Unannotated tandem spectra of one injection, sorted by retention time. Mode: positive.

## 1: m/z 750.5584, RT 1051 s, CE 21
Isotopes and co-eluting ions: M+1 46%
mass	RA
88.1120	100
607.3930	1
663.4533	2
750.5580	60

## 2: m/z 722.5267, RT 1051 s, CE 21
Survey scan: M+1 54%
mass	RA
156.0779	3
256.2460	3
453.1967	3
495.2679	10
501.8492	3
551.3275	24
598.1321	2
607.3917	27
663.4528	32
722.5266	100

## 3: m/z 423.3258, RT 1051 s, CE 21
mass	RA
90.9695	5
104.8672	6
221.8023	5
264.7140	5
423.3254	100

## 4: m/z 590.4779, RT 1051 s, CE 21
mass	RA
102.1277	100
183.7864	15
208.2461	15
332.8661	14
353.2170	16
405.9491	18
421.8032	15

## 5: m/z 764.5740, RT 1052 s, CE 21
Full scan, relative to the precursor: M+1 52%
mass	RA
102.1276	100
663.4500	2
764.5736	36

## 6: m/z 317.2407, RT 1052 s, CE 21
mass	RA
100.0656	7
102.1277	100
118.9645	7

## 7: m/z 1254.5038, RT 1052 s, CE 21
mass	RA
155.0387	81
173.9446	71
180.0333	75
189.0733	81
250.7456	76
419.7878	98
757.7250	100

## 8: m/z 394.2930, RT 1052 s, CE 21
mass	RA
71.0855	47
110.0622	35
149.0234	50
150.0269	89
151.0280	40
152.0310	44
169.0384	43
195.1228	42
209.1173	100
377.1949	37

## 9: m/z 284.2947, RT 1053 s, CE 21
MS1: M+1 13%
mass	RA
284.0562	1
284.2947	100

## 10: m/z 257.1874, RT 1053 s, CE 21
mass	RA
96.8679	1
195.0126	3
196.0050	1
234.2618	1
246.0632	1
257.1875	100

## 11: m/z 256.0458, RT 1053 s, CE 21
mass	RA
125.1076	10
194.0093	56
207.1854	8
256.0460	100

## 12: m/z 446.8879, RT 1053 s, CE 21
mass	RA
149.0231	62
154.9065	47
167.9741	50
174.9385	100
246.7358	52
348.1193	53
422.2200	58

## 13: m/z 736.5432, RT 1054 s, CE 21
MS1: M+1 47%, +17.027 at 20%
mass	RA
108.0691	2
127.9780	3
177.8587	3
214.7705	3
495.2617	3
551.3253	12
607.3901	11
663.4516	14
736.5424	100

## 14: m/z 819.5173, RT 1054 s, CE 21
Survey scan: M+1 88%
mass	RA
120.0532	47
156.1749	100
271.9064	50
295.6837	56
429.2416	60
710.3779	59

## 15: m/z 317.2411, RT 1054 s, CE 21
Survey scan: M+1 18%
mass	RA
50.1854	82
70.6133	87
109.1818	95
122.7486	94
135.1202	89
306.7533	100

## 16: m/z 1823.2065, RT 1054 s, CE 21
mass	RA
184.9262	89
278.7965	76
321.6968	97
376.9663	90
1297.1014	97
1576.1257	100

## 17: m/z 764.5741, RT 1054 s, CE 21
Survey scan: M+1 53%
mass	RA
102.1278	100
103.1312	33
221.8440	17
266.9427	16

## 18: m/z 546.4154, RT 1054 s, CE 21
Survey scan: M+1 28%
mass	RA
64.9773	22
65.0455	19
156.0818	24
156.1381	100
163.8594	21
177.0071	21
197.9840	21
323.2886	22
407.2686	25
529.5730	24

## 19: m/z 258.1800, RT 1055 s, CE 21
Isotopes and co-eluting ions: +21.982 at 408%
mass	RA
110.9450	3
147.1029	3
196.0044	10
258.1793	100

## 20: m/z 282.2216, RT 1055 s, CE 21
mass	RA
55.0571	3
122.8443	4
123.9608	4
204.9664	4
260.0345	4
266.7727	4
282.2217	100

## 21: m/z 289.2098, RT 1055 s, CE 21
mass	RA
88.1120	100
114.9341	11
183.0586	12
210.8825	12
239.2030	13
249.0451	13
262.0154	12

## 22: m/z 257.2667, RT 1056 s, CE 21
mass	RA
60.8889	1
157.9943	1
179.1759	1
195.0128	3
202.0887	2
203.0372	1
208.1883	1
257.2669	100

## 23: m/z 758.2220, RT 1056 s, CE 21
mass	RA
149.0446	9
221.0843	8
281.0510	9
299.0620	27
355.0712	18
359.0272	11
415.0376	15
429.0890	11
503.1067	11
758.2216	100

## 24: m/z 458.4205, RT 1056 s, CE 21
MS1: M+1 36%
mass	RA
66.9312	84
68.9810	87
88.9353	97
310.9687	100
376.3092	85

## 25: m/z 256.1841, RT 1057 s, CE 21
mass	RA
125.1073	1
194.0093	4
256.1841	100

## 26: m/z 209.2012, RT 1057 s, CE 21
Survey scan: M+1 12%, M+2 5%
mass	RA
149.0234	4
167.0340	1
209.2011	100

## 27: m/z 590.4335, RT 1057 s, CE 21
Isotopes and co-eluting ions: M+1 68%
mass	RA
97.9194	11
98.0444	11
102.1277	100
137.9932	13
170.9615	11
202.0884	11
383.9918	13
590.4305	17

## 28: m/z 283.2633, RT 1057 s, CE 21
mass	RA
69.9192	5
89.0597	10
266.0563	5
283.2631	100

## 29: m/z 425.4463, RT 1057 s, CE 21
mass	RA
114.9035	91
225.8896	79
392.9647	100

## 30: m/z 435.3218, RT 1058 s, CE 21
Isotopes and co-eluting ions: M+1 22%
mass	RA
64.9775	24
97.0010	25
140.9689	26
202.0658	38
212.1873	25
292.3267	27
341.6735	28
362.0504	24
430.9014	31
435.3255	100

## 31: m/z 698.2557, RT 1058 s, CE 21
mass	RA
171.9037	22
221.0844	51
225.0428	29
239.0943	29
260.9543	22
295.1044	42
299.0630	28
311.2951	25
694.0283	24
698.2537	100

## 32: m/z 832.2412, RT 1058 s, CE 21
mass	RA
91.0890	7
98.9494	7
149.0450	9
221.0851	7
258.7955	7
281.0511	10
299.0610	16
355.0696	59
359.0272	7
832.2383	100

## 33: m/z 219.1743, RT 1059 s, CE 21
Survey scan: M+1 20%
mass	RA
56.0797	2
72.9082	2
75.0182	2
140.8616	2
143.0240	2
177.0908	2
202.0656	3
219.1743	100

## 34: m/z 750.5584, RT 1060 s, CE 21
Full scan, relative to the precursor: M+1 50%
mass	RA
88.1120	100
551.3259	1
663.4533	2
750.5583	57

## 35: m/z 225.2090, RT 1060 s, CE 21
mass	RA
88.1121	19
100.1121	86
102.1277	100
160.8542	7

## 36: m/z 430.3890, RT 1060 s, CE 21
mass	RA
60.0809	16
64.9374	7
64.9774	14
88.9544	7
98.9841	7
158.9641	100
189.2402	6
357.9742	7
430.3875	15

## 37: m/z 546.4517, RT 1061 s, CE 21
mass	RA
131.0085	31
132.0783	28
139.8225	26
156.1387	100
189.9275	37
224.0201	36
300.9129	29
356.2741	30
401.0387	32
457.0964	30

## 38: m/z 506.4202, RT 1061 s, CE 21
mass	RA
67.2843	84
95.6710	73
116.1069	100
124.2067	77
130.9502	79
132.3876	92
144.4039	74
164.5109	80
241.7285	76
253.5049	88

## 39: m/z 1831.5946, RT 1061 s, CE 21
mass	RA
162.0701	89
200.0623	88
206.2698	83
291.3584	91
518.7322	95
882.2126	85
1047.0145	100
1182.9899	90
1304.2405	97
1443.8363	90

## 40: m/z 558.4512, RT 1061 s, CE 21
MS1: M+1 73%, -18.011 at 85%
mass	RA
97.9501	51
104.8501	48
126.0902	43
233.0498	53
369.2972	54
397.3333	100

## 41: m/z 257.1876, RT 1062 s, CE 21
mass	RA
60.9511	1
64.9240	1
75.0915	1
79.9615	1
194.0095	1
195.0125	2
196.0056	1
257.1875	100

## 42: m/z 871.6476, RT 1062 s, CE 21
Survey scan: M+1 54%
mass	RA
92.2469	11
99.3937	11
113.7107	11
115.2035	12
116.4920	12
167.3744	12
171.4664	12
209.2012	100
419.7549	11

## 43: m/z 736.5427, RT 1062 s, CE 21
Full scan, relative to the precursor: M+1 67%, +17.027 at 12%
mass	RA
495.2650	3
511.6084	3
534.0491	3
551.3262	7
607.3909	16
648.7129	3
663.4543	14
736.5424	100

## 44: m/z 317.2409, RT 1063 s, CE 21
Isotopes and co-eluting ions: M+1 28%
mass	RA
53.8962	9
100.1319	8
102.1277	100

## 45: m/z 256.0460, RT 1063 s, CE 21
mass	RA
125.1073	7
194.0092	67
256.0458	100

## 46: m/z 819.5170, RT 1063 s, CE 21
mass	RA
88.0882	58
94.9826	48
104.0913	57
132.9306	48
156.1747	100
206.1208	58
464.1234	62

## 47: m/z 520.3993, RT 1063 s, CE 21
mass	RA
69.9943	51
72.0073	53
88.0981	57
102.1277	55
202.0657	72
202.0889	100
435.7513	54

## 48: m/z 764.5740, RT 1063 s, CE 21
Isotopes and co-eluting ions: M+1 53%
mass	RA
102.1277	100
764.5740	35

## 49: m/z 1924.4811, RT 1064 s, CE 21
mass	RA
180.5884	82
194.7295	100
254.2626	79
284.7472	83
451.9353	94
469.6152	83
614.0876	82
699.9295	87
1511.4800	88
1687.8347	98

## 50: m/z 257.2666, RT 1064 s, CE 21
mass	RA
50.9791	1
60.9744	1
147.8924	1
194.0096	1
195.0128	2
257.2668	100

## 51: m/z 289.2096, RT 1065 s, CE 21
mass	RA
67.0519	11
88.1121	100
90.9612	10
130.9964	12

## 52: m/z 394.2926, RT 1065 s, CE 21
mass	RA
69.8871	47
69.9063	43
71.0857	63
150.0267	46
202.2129	42
209.1176	100

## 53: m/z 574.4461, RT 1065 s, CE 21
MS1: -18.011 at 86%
mass	RA
73.1172	96
74.5302	87
79.4812	92
89.0606	100
92.7622	98
135.9903	98
230.2817	91

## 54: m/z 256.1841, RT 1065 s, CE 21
mass	RA
88.0757	1
125.1074	1
194.0092	4
256.1840	100

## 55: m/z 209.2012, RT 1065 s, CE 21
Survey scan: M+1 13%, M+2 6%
mass	RA
149.0233	4
209.2011	100

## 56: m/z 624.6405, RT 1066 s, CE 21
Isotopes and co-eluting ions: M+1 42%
mass	RA
88.1121	100
89.1156	15
92.1074	12
117.8581	13
126.0293	15
152.0386	13
203.0858	63
513.2538	17
566.5715	26
569.3182	28

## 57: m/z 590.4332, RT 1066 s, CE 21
mass	RA
69.8986	14
102.1276	100
199.1265	18
463.2171	15
492.9066	18
495.0958	16
590.4307	31

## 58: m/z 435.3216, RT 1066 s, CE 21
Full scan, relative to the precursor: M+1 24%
mass	RA
73.0388	22
100.8709	25
132.9888	21
142.9372	26
158.0830	21
180.1498	24
282.3114	23
308.1196	22
339.8510	22
435.3268	100

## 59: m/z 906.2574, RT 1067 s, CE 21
mass	RA
100.8665	19
163.1790	23
263.1641	22
264.0417	20
325.1779	21
355.0691	38
359.0289	40
380.9946	22
451.7207	23
906.2570	100

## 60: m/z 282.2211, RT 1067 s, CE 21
mass	RA
138.8942	3
140.9750	3
202.0654	7
211.1861	4
221.9732	5
282.2218	100

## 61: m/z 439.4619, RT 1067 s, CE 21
mass	RA
76.8984	91
80.0319	97
159.1035	100
167.0033	90
374.9669	92

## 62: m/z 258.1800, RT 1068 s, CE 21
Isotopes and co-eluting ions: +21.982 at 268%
mass	RA
117.8789	3
196.0043	6
233.7931	3
258.1788	100

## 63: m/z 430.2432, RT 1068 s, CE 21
mass	RA
60.0808	28
64.9775	25
158.9641	100
181.9014	11
232.1989	12
430.2436	100

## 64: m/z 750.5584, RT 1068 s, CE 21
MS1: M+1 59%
mass	RA
88.1120	100
607.3882	1
663.4523	2
750.5583	60

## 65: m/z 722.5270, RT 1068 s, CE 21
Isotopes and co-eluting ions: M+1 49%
mass	RA
214.9902	2
343.2988	2
427.9093	3
469.0741	2
480.3580	2
495.2662	7
551.3278	21
607.3896	31
663.4527	29
722.5262	100

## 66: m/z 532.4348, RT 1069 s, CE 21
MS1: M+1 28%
mass	RA
92.0023	30
113.0280	33
142.1227	100
175.7825	29
177.9997	31
237.7770	33
300.6844	31
302.3404	30
314.9464	35
412.2562	34

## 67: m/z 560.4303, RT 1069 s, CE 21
mass	RA
102.1278	73
127.8985	40
158.9648	42
170.1538	100
269.0216	42

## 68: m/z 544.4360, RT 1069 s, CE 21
mass	RA
58.0437	55
90.0623	56
131.1679	58
158.9635	80
224.0201	60
227.0838	100
247.8633	57
256.7754	59
430.2527	59
515.6962	56

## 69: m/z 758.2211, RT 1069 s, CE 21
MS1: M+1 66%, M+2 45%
mass	RA
149.0450	12
221.0841	8
281.0512	14
299.0619	26
355.0702	12
359.0287	14
415.0364	14
429.0888	14
503.1067	11
758.2213	100

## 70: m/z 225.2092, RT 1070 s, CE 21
mass	RA
88.1122	16
100.1120	68
102.1276	100
132.9287	7

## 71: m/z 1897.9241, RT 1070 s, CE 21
mass	RA
236.8970	77
238.0251	99
343.1727	88
1141.6888	100
1615.7416	91

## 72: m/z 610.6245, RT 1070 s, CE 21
mass	RA
73.0468	15
74.0963	13
79.0098	14
299.0629	17
299.3065	16
355.0707	100
356.0703	32
366.2829	13
530.7308	12
537.5363	19

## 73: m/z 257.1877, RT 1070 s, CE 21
mass	RA
59.0762	1
93.0820	1
171.0972	1
181.1019	1
195.0128	3
218.2016	1
250.8637	1
257.1875	100

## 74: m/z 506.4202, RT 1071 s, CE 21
mass	RA
115.8667	26
116.1068	30
172.0161	27
203.0850	100
340.7587	30

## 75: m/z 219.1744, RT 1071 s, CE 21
mass	RA
70.9326	2
100.1366	2
104.1409	2
177.0912	3
219.1743	100

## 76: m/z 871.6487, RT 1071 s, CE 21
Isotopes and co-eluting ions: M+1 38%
mass	RA
130.1101	21
209.2012	100
357.7581	21
439.8795	19
739.1172	22

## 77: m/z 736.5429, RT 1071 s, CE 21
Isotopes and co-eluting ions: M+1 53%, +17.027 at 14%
mass	RA
102.1277	3
108.9673	3
384.3055	3
489.5660	3
495.2660	5
551.3284	12
565.4372	3
607.3926	13
663.4537	10
736.5419	100

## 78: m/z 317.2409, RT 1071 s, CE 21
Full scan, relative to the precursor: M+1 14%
mass	RA
54.0463	7
102.1277	100
119.1535	9
229.2804	9
286.7923	8

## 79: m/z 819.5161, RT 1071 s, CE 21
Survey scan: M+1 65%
mass	RA
123.1391	60
156.1750	58
202.0655	100
226.1989	70
317.0827	61
318.1169	52
709.7525	77
720.4658	59
765.7874	64

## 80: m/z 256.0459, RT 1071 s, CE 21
mass	RA
88.0757	10
125.1072	16
194.0093	73
256.0461	100

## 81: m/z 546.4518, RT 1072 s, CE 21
mass	RA
106.9261	22
108.9661	21
156.1383	100
229.0802	30
276.8064	23
428.0585	27

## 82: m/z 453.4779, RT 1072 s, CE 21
mass	RA
60.0809	100
60.9678	39
69.0302	47
140.9349	50
188.2355	48
202.0656	80
284.8983	43

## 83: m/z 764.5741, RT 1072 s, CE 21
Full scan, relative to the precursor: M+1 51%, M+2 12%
mass	RA
102.1276	100
663.4528	1
764.5739	37

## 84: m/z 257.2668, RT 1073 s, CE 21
mass	RA
84.0893	1
92.9602	1
125.1081	1
178.1253	1
194.0091	1
195.0126	1
196.0055	1
202.0655	1
233.8920	1
257.2669	100

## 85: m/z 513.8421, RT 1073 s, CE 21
mass	RA
89.0598	100
123.1309	94
187.7888	94
376.7312	98

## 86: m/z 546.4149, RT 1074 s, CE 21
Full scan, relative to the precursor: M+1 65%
mass	RA
61.9747	30
123.0859	33
156.1383	100
165.0941	32
229.0802	41
309.6764	32
350.0684	32
400.9149	31
417.1082	32
427.9068	31

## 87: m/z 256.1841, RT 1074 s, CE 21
mass	RA
125.1071	1
157.0795	1
194.0092	4
256.1841	100

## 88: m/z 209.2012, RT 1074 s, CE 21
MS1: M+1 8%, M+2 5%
mass	RA
149.0233	4
209.2010	100

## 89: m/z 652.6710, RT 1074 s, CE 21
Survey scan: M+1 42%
mass	RA
88.1121	100
229.2048	6
254.8633	7
565.5646	19
652.6731	41

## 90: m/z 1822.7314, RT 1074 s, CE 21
mass	RA
152.7816	79
234.5037	82
303.6171	79
376.2711	80
446.7066	100
540.9651	79
546.6893	77
958.3286	95
1104.2469	88
1407.1104	79

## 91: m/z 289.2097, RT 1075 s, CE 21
mass	RA
50.9996	9
72.9089	10
88.1121	100
176.8142	9
238.0809	12

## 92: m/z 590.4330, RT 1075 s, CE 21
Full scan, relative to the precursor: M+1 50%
mass	RA
102.1277	100
111.1167	11
179.1840	11
185.2093	10
590.4304	32

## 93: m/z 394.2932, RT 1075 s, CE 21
mass	RA
52.9808	26
64.9777	28
149.0235	30
150.0265	39
155.9817	27
209.1174	100
394.2988	37

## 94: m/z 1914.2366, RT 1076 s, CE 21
mass	RA
1142.9630	86
1490.5862	100

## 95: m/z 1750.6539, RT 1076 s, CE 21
mass	RA
150.2011	84
167.5864	92
175.5647	83
223.2313	100
233.3768	88
429.2685	80
459.4498	91
516.7816	90
546.5809	80
722.5127	89

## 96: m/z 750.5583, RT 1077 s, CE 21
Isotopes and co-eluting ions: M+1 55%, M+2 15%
mass	RA
88.1120	100
607.3906	1
663.4521	2
750.5582	60

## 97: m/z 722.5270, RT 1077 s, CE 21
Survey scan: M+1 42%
mass	RA
97.9678	2
148.0497	2
195.9000	2
390.2745	2
402.9108	2
495.2635	11
551.3270	18
607.3906	35
663.4526	29
722.5262	100

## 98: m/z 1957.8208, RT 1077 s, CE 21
mass	RA
217.0641	72
350.6797	68
983.9063	85
984.0328	77
1647.7899	85
1772.4922	100

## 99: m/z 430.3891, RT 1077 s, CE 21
mass	RA
60.0809	19
64.9774	12
114.0939	9
158.9640	100
427.6926	8
430.3882	16

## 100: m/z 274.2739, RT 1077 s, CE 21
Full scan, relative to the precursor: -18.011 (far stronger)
mass	RA
58.8830	7
61.4124	6
75.1079	5
105.2763	6
119.7414	6
157.4701	6
163.3394	5
257.5266	6
274.2739	100

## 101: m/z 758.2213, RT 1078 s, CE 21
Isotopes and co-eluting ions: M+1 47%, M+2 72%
mass	RA
149.0450	7
221.0840	9
281.0514	15
299.0619	33
355.0701	8
359.0286	14
415.0360	14
429.0872	13
503.1071	12
758.2216	100

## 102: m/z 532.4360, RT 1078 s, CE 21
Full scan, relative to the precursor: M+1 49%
mass	RA
103.9057	31
133.9913	30
142.1225	100
266.2518	33

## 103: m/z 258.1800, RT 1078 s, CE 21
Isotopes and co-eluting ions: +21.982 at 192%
mass	RA
66.8921	4
131.9255	3
155.0907	3
196.0043	10
258.1792	100

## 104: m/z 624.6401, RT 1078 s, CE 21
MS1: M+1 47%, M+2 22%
mass	RA
88.1120	100
105.0281	16
111.9594	13
163.1803	13
315.3145	16
513.2558	41
566.5685	28
569.3187	38
580.1268	15

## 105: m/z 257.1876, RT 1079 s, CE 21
mass	RA
83.0529	1
151.9740	1
195.0131	3
212.8842	1
236.8425	1
257.1876	100

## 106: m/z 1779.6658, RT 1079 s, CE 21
mass	RA
159.3255	85
324.9811	87
338.2742	81
456.4563	67
688.3144	85
1049.8970	70
1273.7517	81
1646.9448	100

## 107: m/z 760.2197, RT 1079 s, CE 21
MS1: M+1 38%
mass	RA
184.0734	100
302.8017	49
417.0331	50
490.3358	47
505.1071	53

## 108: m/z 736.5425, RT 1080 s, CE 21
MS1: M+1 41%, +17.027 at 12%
mass	RA
83.0943	3
283.1844	3
485.6548	3
495.2658	5
551.3286	9
607.3909	14
611.2153	3
624.8993	3
663.4518	10
736.5427	100

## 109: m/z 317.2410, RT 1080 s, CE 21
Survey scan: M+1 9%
mass	RA
63.2202	8
79.6710	8
102.1276	100
112.3696	8
122.8569	9
129.6080	8
146.3600	7
152.3562	9
241.3654	8

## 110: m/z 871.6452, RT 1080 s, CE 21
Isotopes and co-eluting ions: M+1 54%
mass	RA
209.2012	100
220.7691	12
231.8224	11
236.8662	11
297.1567	11
587.1410	13

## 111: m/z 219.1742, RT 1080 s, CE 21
mass	RA
176.8455	2
219.1743	100

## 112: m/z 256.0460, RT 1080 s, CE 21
mass	RA
125.1073	15
194.0093	71
256.0460	100

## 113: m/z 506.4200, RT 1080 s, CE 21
mass	RA
59.9808	79
61.0802	80
64.9773	75
116.1072	89
116.1439	85
158.1920	79
178.8057	76
222.2192	76
314.1617	100
328.2880	83

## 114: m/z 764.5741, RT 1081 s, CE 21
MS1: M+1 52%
mass	RA
102.1277	100
607.3899	1
663.4538	1
764.5740	35

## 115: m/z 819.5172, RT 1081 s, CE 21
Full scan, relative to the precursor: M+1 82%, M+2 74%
mass	RA
130.0795	82
339.2384	81
440.4072	100
460.1262	90
782.5667	93

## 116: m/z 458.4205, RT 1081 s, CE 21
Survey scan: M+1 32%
mass	RA
107.0619	100
156.9414	98
229.7898	95
272.2273	79
274.0494	94
355.8495	89
421.8236	100

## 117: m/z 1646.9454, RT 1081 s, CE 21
mass	RA
176.8537	75
324.7422	72
335.9879	83
357.2343	74
433.3529	84
628.5057	75
974.0873	83
985.7563	72
1035.6617	100
1171.7356	90

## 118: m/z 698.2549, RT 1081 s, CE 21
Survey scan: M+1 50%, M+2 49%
mass	RA
102.1276	28
168.2183	31
221.0835	33
225.0428	36
230.9242	34
239.0951	26
295.1031	35
369.1199	31
588.8950	27
698.2536	100

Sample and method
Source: Homo sapiens; human cytomegalovirus
Acquired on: Thermo Orbitrap Exploris 240
Method: positive mode, reversed phase C18
Treatment: HCMV infection with vehicle (water)
Strain: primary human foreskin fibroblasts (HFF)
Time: 72 hours post infection
Material: cultured primary fibroblast cells
Sample: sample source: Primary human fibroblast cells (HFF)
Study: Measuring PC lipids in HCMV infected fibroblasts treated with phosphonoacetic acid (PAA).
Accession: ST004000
